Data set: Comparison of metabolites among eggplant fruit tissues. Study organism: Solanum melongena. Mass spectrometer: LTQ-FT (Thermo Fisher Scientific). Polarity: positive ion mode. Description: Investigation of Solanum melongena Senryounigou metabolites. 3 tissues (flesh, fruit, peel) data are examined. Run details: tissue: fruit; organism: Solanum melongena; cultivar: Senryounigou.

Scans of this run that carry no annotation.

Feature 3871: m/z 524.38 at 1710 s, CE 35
<mz>184.23 185.22 506.38 507.39</mz>
<RelativeIntensity>0.371 0.022 1.000 0.220</RelativeIntensity>

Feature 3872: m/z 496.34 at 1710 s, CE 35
<mz>184.16 185.19 478.40 479.46</mz>
<RelativeIntensity>0.434 0.021 1.000 0.210</RelativeIntensity>

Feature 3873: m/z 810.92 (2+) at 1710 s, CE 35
<mz>665.86 666.57 679.83 680.54 681.49 722.65 727.72 728.51 736.63 737.52 788.07 789.09 793.22 794.00 994.59 1065.56 1066.54 1164.58 1165.63 1166.61 1221.67 1222.64</mz>
<RelativeIntensity>0.100 0.113 0.317 0.265 0.040 0.110 0.036 0.032 1.000 0.226 0.130 0.038 0.050 0.039 0.038 0.074 0.044 0.185 0.104 0.040 0.069 0.052</RelativeIntensity>

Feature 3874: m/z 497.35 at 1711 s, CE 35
<mz>184.08 185.13 478.42 479.46 480.45</mz>
<RelativeIntensity>0.358 0.025 1.000 0.198 0.038</RelativeIntensity>

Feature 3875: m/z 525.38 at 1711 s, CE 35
<mz>184.12 506.41 507.44 508.49</mz>
<RelativeIntensity>0.337 1.000 0.299 0.029</RelativeIntensity>

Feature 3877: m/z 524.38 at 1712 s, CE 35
<mz>184.07 506.43 507.53</mz>
<RelativeIntensity>0.396 1.000 0.254</RelativeIntensity>

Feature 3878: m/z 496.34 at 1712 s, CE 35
<mz>184.08 185.17 478.44 479.42</mz>
<RelativeIntensity>0.354 0.029 1.000 0.168</RelativeIntensity>

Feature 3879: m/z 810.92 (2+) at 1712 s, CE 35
<mz>665.98 666.58 680.08 681.06 722.68 723.81 727.74 736.37 737.11 738.04 787.90 788.58 793.13 794.20 1065.52 1066.54 1164.59 1165.58 1166.60 1221.60 1222.65 1223.65</mz>
<RelativeIntensity>0.191 0.142 0.917 0.234 0.223 0.050 0.052 0.907 1.000 0.108 0.121 0.194 0.167 0.063 0.174 0.078 0.280 0.204 0.062 0.142 0.113 0.053</RelativeIntensity>

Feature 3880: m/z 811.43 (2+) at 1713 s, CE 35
<mz>308.26 665.82 666.73 680.09 681.03 722.73 727.76 736.65 737.54 788.22 789.15 793.14 794.22 994.48 1065.55 1066.47 1164.56 1165.63 1166.68 1221.63 1222.60 1223.72</mz>
<RelativeIntensity>0.037 0.093 0.118 0.572 0.129 0.156 0.057 1.000 0.155 0.132 0.045 0.083 0.056 0.058 0.082 0.050 0.188 0.127 0.047 0.093 0.063 0.028</RelativeIntensity>

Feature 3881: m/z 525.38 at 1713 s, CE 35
<mz>184.16 506.40 507.43 508.43</mz>
<RelativeIntensity>0.346 1.000 0.259 0.038</RelativeIntensity>

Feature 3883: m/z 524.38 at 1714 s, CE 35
<mz>184.10 185.19 506.40 507.46</mz>
<RelativeIntensity>0.367 0.023 1.000 0.253</RelativeIntensity>

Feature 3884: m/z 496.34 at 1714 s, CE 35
<mz>184.10 185.21 478.40 479.49</mz>
<RelativeIntensity>0.362 0.025 1.000 0.220</RelativeIntensity>

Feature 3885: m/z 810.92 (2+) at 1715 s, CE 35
<mz>666.20 679.87 680.48 681.19 722.62 727.60 736.38 737.09 780.42 787.96 788.70 793.15 794.07 994.52 995.51 1065.64 1066.60 1164.58 1165.56 1166.69 1221.56 1222.57</mz>
<RelativeIntensity>0.261 0.545 0.403 0.130 0.281 0.047 1.000 0.943 0.043 0.159 0.099 0.148 0.067 0.061 0.037 0.119 0.056 0.295 0.202 0.037 0.123 0.111</RelativeIntensity>

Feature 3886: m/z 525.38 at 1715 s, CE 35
<mz>184.11 185.11 506.43 507.45 508.53</mz>
<RelativeIntensity>0.407 0.022 1.000 0.252 0.035</RelativeIntensity>

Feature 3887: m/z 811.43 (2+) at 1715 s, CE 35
<mz>308.26 665.86 666.60 680.12 681.09 722.45 723.07 727.58 736.41 737.07 738.17 787.91 788.64 792.84 793.62 994.49 1065.53 1066.54 1164.59 1165.61 1221.63 1222.59</mz>
<RelativeIntensity>0.062 0.177 0.174 1.000 0.186 0.086 0.155 0.088 0.880 0.926 0.101 0.172 0.128 0.055 0.078 0.073 0.135 0.052 0.279 0.192 0.108 0.077</RelativeIntensity>

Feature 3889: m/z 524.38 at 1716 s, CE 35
<mz>184.17 506.43 507.53</mz>
<RelativeIntensity>0.419 1.000 0.222</RelativeIntensity>

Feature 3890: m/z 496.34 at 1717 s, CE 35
<mz>184.13 478.39 479.52</mz>
<RelativeIntensity>0.387 1.000 0.202</RelativeIntensity>

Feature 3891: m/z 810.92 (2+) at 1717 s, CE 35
<mz>666.08 667.10 680.09 681.00 722.41 723.15 727.44 728.18 736.44 737.13 788.21 789.08 794.17 994.51 995.64 1065.58 1066.58 1164.63 1165.59 1166.59 1221.55 1222.64</mz>
<RelativeIntensity>0.231 0.070 0.876 0.200 0.103 0.188 0.050 0.072 1.000 0.845 0.262 0.067 0.078 0.073 0.048 0.138 0.068 0.273 0.200 0.059 0.139 0.117</RelativeIntensity>

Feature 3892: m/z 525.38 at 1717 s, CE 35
<mz>184.08 185.20 506.42 507.47 508.55</mz>
<RelativeIntensity>0.392 0.034 1.000 0.269 0.049</RelativeIntensity>

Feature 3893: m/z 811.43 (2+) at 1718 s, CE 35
<mz>308.30 665.81 666.54 679.84 680.58 681.66 722.60 723.61 727.71 736.65 737.60 788.09 789.12 793.82 994.58 1065.48 1066.61 1164.58 1165.59 1166.64 1221.62 1222.59</mz>
<RelativeIntensity>0.035 0.067 0.068 0.326 0.396 0.031 0.176 0.050 0.059 1.000 0.252 0.195 0.046 0.074 0.049 0.078 0.045 0.170 0.109 0.052 0.088 0.036</RelativeIntensity>

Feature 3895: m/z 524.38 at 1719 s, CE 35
<mz>184.17 506.45 507.55</mz>
<RelativeIntensity>0.396 1.000 0.225</RelativeIntensity>

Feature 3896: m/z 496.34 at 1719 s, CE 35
<mz>184.21 185.10 478.39 479.40</mz>
<RelativeIntensity>0.448 0.026 1.000 0.267</RelativeIntensity>

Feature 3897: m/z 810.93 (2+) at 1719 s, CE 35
<mz>666.11 667.06 680.04 681.06 722.45 723.26 727.53 736.61 737.41 738.09 787.88 788.68 793.69 994.53 995.57 1065.55 1066.63 1164.50 1165.54 1166.64 1221.63 1222.62</mz>
<RelativeIntensity>0.153 0.038 0.596 0.119 0.123 0.047 0.050 1.000 0.157 0.044 0.087 0.103 0.061 0.054 0.045 0.105 0.049 0.203 0.123 0.056 0.089 0.065</RelativeIntensity>

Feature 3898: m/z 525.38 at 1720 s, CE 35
<mz>184.16 185.11 506.40 507.45 508.50</mz>
<RelativeIntensity>0.382 0.021 1.000 0.263 0.041</RelativeIntensity>

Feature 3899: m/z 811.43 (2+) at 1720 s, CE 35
<mz>308.29 665.86 666.59 680.10 681.23 722.63 723.70 727.84 728.66 736.40 737.18 788.16 793.30 794.29 994.52 1065.52 1066.59 1164.64 1165.62 1166.64 1221.67 1222.69</mz>
<RelativeIntensity>0.058 0.144 0.190 0.939 0.202 0.278 0.047 0.119 0.054 0.777 1.000 0.363 0.152 0.054 0.063 0.112 0.083 0.327 0.224 0.050 0.120 0.095</RelativeIntensity>

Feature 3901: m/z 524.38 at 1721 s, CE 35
<mz>184.15 185.16 506.46 507.55</mz>
<RelativeIntensity>0.449 0.022 1.000 0.250</RelativeIntensity>

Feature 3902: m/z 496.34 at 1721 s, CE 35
<mz>184.15 185.23 478.42 479.46</mz>
<RelativeIntensity>0.432 0.023 1.000 0.236</RelativeIntensity>

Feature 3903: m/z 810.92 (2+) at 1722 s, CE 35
<mz>308.35 666.11 667.01 680.16 681.06 722.40 723.15 727.89 728.55 736.61 737.57 787.97 788.91 793.37 994.55 1065.50 1066.56 1164.52 1165.52 1166.74 1221.61 1222.66</mz>
<RelativeIntensity>0.047 0.177 0.057 0.620 0.091 0.128 0.135 0.086 0.029 1.000 0.219 0.156 0.029 0.077 0.035 0.089 0.063 0.170 0.151 0.050 0.084 0.062</RelativeIntensity>

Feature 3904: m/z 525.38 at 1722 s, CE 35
<mz>184.08 185.18 506.40 507.48 508.53</mz>
<RelativeIntensity>0.357 0.023 1.000 0.267 0.054</RelativeIntensity>

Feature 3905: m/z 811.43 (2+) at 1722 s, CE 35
<mz>308.22 666.19 666.99 680.20 681.25 722.72 723.63 727.72 736.67 737.63 788.19 789.16 793.63 994.52 995.61 1065.55 1066.58 1164.56 1165.61 1166.62 1221.63 1222.76</mz>
<RelativeIntensity>0.029 0.142 0.035 0.569 0.107 0.149 0.033 0.056 1.000 0.226 0.163 0.046 0.082 0.051 0.026 0.059 0.045 0.194 0.120 0.031 0.088 0.058</RelativeIntensity>

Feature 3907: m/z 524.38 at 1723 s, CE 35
<mz>184.12 506.38 507.50</mz>
<RelativeIntensity>0.401 1.000 0.209</RelativeIntensity>

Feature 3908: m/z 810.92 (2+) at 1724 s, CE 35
<mz>665.92 666.62 679.85 680.54 722.63 723.68 727.71 736.40 737.09 738.07 788.19 789.15 793.11 794.10 994.48 1065.52 1066.57 1164.61 1165.62 1166.62 1221.64 1222.63</mz>
<RelativeIntensity>0.176 0.162 0.625 0.607 0.269 0.067 0.099 1.000 0.975 0.084 0.294 0.088 0.144 0.069 0.075 0.142 0.083 0.320 0.225 0.070 0.163 0.085</RelativeIntensity>

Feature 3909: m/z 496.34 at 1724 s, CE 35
<mz>184.09 185.16 478.40 479.42</mz>
<RelativeIntensity>0.431 0.020 1.000 0.230</RelativeIntensity>

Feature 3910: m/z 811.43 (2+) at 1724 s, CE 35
<mz>308.24 666.12 667.08 680.08 681.05 722.72 723.82 727.66 728.50 736.40 737.11 738.05 788.17 793.41 794.05 994.53 1065.60 1164.61 1165.62 1166.63 1221.56 1222.58</mz>
<RelativeIntensity>0.057 0.259 0.053 1.000 0.181 0.245 0.057 0.110 0.050 0.978 0.968 0.090 0.291 0.080 0.074 0.070 0.156 0.345 0.188 0.072 0.129 0.112</RelativeIntensity>

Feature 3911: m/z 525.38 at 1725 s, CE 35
<mz>184.13 506.45 507.41 508.45</mz>
<RelativeIntensity>0.351 1.000 0.242 0.039</RelativeIntensity>

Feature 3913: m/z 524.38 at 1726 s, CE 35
<mz>184.04 506.43 507.45</mz>
<RelativeIntensity>0.401 1.000 0.231</RelativeIntensity>

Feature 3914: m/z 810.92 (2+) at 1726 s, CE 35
<mz>666.07 667.07 680.11 681.17 722.58 723.43 727.68 736.32 736.96 737.57 787.88 788.57 793.29 793.94 994.40 1065.48 1066.62 1164.61 1165.55 1166.62 1221.60 1222.61</mz>
<RelativeIntensity>0.255 0.069 1.000 0.193 0.231 0.058 0.080 0.854 0.558 0.284 0.130 0.154 0.092 0.051 0.046 0.127 0.056 0.258 0.147 0.067 0.147 0.115</RelativeIntensity>

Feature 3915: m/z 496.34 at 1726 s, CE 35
<mz>184.09 478.36 479.37</mz>
<RelativeIntensity>0.463 1.000 0.309</RelativeIntensity>

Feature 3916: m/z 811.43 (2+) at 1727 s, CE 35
<mz>308.24 666.15 667.19 680.13 681.13 722.65 727.40 728.36 736.68 737.65 788.23 789.14 792.93 793.63 994.53 1065.58 1066.53 1164.57 1165.62 1166.67 1221.56 1222.67</mz>
<RelativeIntensity>0.035 0.168 0.037 0.589 0.120 0.126 0.029 0.058 1.000 0.257 0.189 0.054 0.051 0.040 0.050 0.099 0.055 0.189 0.106 0.041 0.089 0.065</RelativeIntensity>

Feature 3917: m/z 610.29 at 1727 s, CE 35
<mz>174.18 195.10 224.30 236.20 365.24 366.31 368.22 395.22 397.18 398.29 399.33 434.31 436.21 437.26 448.25 449.26 450.26 560.29 577.31 578.37 591.49 592.32</mz>
<RelativeIntensity>0.025 0.140 0.024 0.071 0.116 0.051 0.097 0.039 1.000 0.240 0.031 0.022 0.111 0.026 0.914 0.229 0.033 0.025 0.224 0.106 0.033 0.032</RelativeIntensity>

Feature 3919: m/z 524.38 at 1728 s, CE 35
<mz>184.11 185.13 506.42 507.46</mz>
<RelativeIntensity>0.385 0.020 1.000 0.226</RelativeIntensity>

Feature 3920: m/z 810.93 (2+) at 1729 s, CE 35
<mz>308.20 666.11 667.11 680.05 680.92 681.64 722.26 722.89 728.10 736.59 737.62 788.15 789.18 793.16 994.38 1065.55 1066.55 1164.56 1165.59 1166.62 1221.74 1222.68</mz>
<RelativeIntensity>0.047 0.209 0.039 0.600 0.125 0.040 0.066 0.104 0.041 1.000 0.270 0.093 0.082 0.080 0.040 0.083 0.065 0.196 0.083 0.035 0.130 0.054</RelativeIntensity>

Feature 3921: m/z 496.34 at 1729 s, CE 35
<mz>184.09 185.18 478.39 479.39</mz>
<RelativeIntensity>0.382 0.026 1.000 0.217</RelativeIntensity>

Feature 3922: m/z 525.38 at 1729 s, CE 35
<mz>184.11 185.16 506.45 507.52 508.50</mz>
<RelativeIntensity>0.395 0.030 1.000 0.296 0.049</RelativeIntensity>

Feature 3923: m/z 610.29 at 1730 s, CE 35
<mz>174.16 192.19 195.17 224.19 236.19 365.26 366.28 368.31 369.34 380.34 395.29 397.21 398.26 399.34 436.28 448.29 449.30 450.34 577.28 578.35 591.33 592.41</mz>
<RelativeIntensity>0.027 0.027 0.161 0.036 0.076 0.144 0.058 0.121 0.027 0.032 0.027 1.000 0.234 0.029 0.128 0.888 0.255 0.047 0.245 0.090 0.038 0.028</RelativeIntensity>

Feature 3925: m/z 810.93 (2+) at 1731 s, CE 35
<mz>308.23 666.11 666.93 680.09 681.05 722.63 723.56 727.62 736.64 737.56 787.82 788.63 793.20 794.15 994.54 1065.50 1066.58 1164.55 1165.57 1166.59 1221.61 1222.80</mz>
<RelativeIntensity>0.026 0.164 0.040 0.584 0.124 0.155 0.029 0.048 1.000 0.175 0.091 0.076 0.050 0.047 0.037 0.077 0.038 0.180 0.107 0.041 0.103 0.047</RelativeIntensity>

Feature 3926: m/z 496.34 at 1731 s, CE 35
<mz>184.07 478.39 479.41</mz>
<RelativeIntensity>0.455 1.000 0.250</RelativeIntensity>

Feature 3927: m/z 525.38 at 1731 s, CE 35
<mz>184.12 185.26 506.42 507.45 508.47</mz>
<RelativeIntensity>0.364 0.023 1.000 0.202 0.036</RelativeIntensity>

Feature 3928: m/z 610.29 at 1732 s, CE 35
<mz>174.16 195.15 224.17 236.24 336.35 365.29 366.33 368.21 369.32 380.32 395.30 397.19 398.26 399.28 436.20 437.11 448.24 449.31 450.32 577.32 578.34 591.33</mz>
<RelativeIntensity>0.025 0.125 0.028 0.061 0.024 0.125 0.034 0.140 0.031 0.032 0.034 1.000 0.258 0.037 0.148 0.031 0.939 0.240 0.038 0.223 0.078 0.035</RelativeIntensity>

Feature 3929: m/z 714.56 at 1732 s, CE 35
<mz>516.53 534.57 551.85 573.46 574.50 696.40 697.41</mz>
<RelativeIntensity>0.032 0.182 0.025 0.067 0.042 1.000 0.059</RelativeIntensity>

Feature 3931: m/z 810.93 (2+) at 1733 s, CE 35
<mz>308.27 665.91 666.53 680.06 681.03 722.65 723.69 727.64 728.62 736.42 737.16 738.13 788.24 793.67 994.75 1065.52 1066.62 1164.61 1165.56 1166.62 1221.63 1222.66</mz>
<RelativeIntensity>0.053 0.140 0.170 0.902 0.233 0.220 0.066 0.097 0.065 1.000 0.878 0.073 0.274 0.120 0.048 0.149 0.073 0.295 0.198 0.088 0.154 0.083</RelativeIntensity>

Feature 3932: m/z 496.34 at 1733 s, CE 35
<mz>184.13 478.38 479.45</mz>
<RelativeIntensity>0.483 1.000 0.265</RelativeIntensity>

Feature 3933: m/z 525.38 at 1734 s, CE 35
<mz>184.11 506.42 507.48 508.56</mz>
<RelativeIntensity>0.435 1.000 0.236 0.047</RelativeIntensity>

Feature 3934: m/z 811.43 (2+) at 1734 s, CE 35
<mz>308.21 665.86 666.57 679.77 680.57 681.57 722.74 728.05 736.61 737.54 788.18 789.19 792.81 793.70 994.43 1065.50 1066.60 1164.61 1165.70 1166.81 1221.65 1222.72</mz>
<RelativeIntensity>0.040 0.084 0.088 0.236 0.326 0.027 0.144 0.062 1.000 0.174 0.137 0.056 0.029 0.054 0.048 0.082 0.030 0.169 0.092 0.032 0.065 0.041</RelativeIntensity>

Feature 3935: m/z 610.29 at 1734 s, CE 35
<mz>174.15 192.19 195.11 224.15 236.30 365.30 366.26 368.29 395.26 397.27 398.33 399.30 434.30 436.22 448.25 449.25 450.35 577.33 578.38 591.34 592.27</mz>
<RelativeIntensity>0.023 0.027 0.173 0.026 0.074 0.121 0.048 0.088 0.038 1.000 0.251 0.035 0.031 0.133 0.929 0.219 0.039 0.211 0.072 0.022 0.036</RelativeIntensity>

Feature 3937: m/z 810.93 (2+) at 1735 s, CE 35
<mz>456.21 666.17 667.08 680.04 680.97 722.62 723.65 727.35 728.15 736.60 737.63 788.16 793.30 994.56 995.60 1065.54 1066.54 1164.57 1165.63 1166.72 1221.59 1222.67</mz>
<RelativeIntensity>0.034 0.216 0.040 0.711 0.104 0.211 0.055 0.034 0.052 1.000 0.263 0.180 0.088 0.058 0.045 0.090 0.061 0.186 0.145 0.052 0.103 0.087</RelativeIntensity>

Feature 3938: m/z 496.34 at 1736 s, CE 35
<mz>184.05 185.14 478.42 479.39</mz>
<RelativeIntensity>0.492 0.021 1.000 0.263</RelativeIntensity>

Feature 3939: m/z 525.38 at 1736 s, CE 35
<mz>184.12 185.16 506.44 507.45 508.48</mz>
<RelativeIntensity>0.326 0.026 1.000 0.289 0.068</RelativeIntensity>

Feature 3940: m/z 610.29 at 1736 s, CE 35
<mz>174.32 195.11 224.18 236.24 348.27 365.28 366.34 368.29 369.27 395.44 397.22 398.29 399.39 434.22 436.17 437.38 448.27 449.29 450.32 577.39 578.32 592.43</mz>
<RelativeIntensity>0.026 0.169 0.036 0.075 0.024 0.121 0.048 0.095 0.021 0.036 1.000 0.253 0.035 0.024 0.119 0.026 0.870 0.204 0.059 0.214 0.102 0.039</RelativeIntensity>

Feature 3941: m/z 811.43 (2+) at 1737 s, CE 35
<mz>308.31 666.13 667.04 680.07 681.14 722.63 723.53 727.72 728.60 736.66 737.63 787.92 788.62 793.61 994.53 1065.56 1066.55 1164.60 1165.61 1166.72 1221.63 1222.64</mz>
<RelativeIntensity>0.029 0.157 0.031 0.545 0.112 0.132 0.037 0.032 0.035 1.000 0.206 0.108 0.091 0.066 0.042 0.081 0.047 0.189 0.105 0.035 0.080 0.060</RelativeIntensity>

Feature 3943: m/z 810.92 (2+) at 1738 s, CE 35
<mz>308.32 666.13 667.10 680.11 681.07 722.46 723.21 727.35 727.98 736.65 737.58 788.11 789.05 793.98 994.62 1065.59 1066.57 1164.63 1165.58 1166.53 1221.62 1222.62</mz>
<RelativeIntensity>0.037 0.189 0.032 0.719 0.131 0.079 0.076 0.034 0.052 1.000 0.194 0.177 0.037 0.048 0.043 0.078 0.058 0.239 0.114 0.054 0.097 0.069</RelativeIntensity>

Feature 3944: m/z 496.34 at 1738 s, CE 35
<mz>184.18 478.40 479.47</mz>
<RelativeIntensity>0.379 1.000 0.227</RelativeIntensity>

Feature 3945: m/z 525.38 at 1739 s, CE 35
<mz>184.09 185.18 506.42 507.45 508.57</mz>
<RelativeIntensity>0.369 0.021 1.000 0.214 0.029</RelativeIntensity>
